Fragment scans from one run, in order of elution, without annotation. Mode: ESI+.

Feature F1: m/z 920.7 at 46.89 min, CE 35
902.1 177
825.7 999
528.2 306

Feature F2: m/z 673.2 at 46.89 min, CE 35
656.3 115
655.1 999
646.6 122
637.0 93
618.6 246
586.8 192
572.7 69
529.0 192
514.9 375
419.0 176

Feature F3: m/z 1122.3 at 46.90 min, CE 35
1122.1 999
991.4 244
990.1 629
970.4 193
825.0 246
766.0 943
678.3 455
401.1 351

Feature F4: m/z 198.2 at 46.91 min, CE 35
180.0 999
157.0 255
135.1 490
128.1 279
121.1 906
114.0 401
110.9 475
107.0 578
97.0 920
95.0 358
92.9 439
82.9 541
80.9 496
69.0 212

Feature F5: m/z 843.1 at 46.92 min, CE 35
842.6 999

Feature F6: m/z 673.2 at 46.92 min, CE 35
672.8 747
656.7 240
655.4 999
640.5 255
637.1 164
627.8 257
626.8 498
566.8 386
524.0 790
522.4 332

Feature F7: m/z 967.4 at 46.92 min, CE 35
890.5 999
843.1 219
818.5 124
532.8 125
425.9 153

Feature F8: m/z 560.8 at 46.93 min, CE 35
552.3 705
551.4 202
542.9 999
531.8 232
523.9 252
520.0 285
519.1 182
481.4 292
473.8 575
471.0 340
430.2 131
373.2 111
243.8 302

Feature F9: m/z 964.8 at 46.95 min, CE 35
946.9 127
938.5 360
935.0 999
918.2 696
725.5 837
638.3 139
367.7 162
306.8 215

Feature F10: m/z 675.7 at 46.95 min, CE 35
667.9 644
657.1 999
640.1 606
628.3 493
614.4 197
585.7 254
485.9 170
475.2 436

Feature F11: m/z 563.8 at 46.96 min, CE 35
563.8 174
547.1 592
545.1 916
535.3 443
528.2 772
527.1 999
518.3 855
509.0 678
369.0 303
313.1 174
291.1 331
165.0 127

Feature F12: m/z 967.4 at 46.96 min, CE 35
931.1 999
872.6 224

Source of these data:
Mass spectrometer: LTQ-FT (Thermo Fisher Scientific)
This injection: blank or medium control
Title: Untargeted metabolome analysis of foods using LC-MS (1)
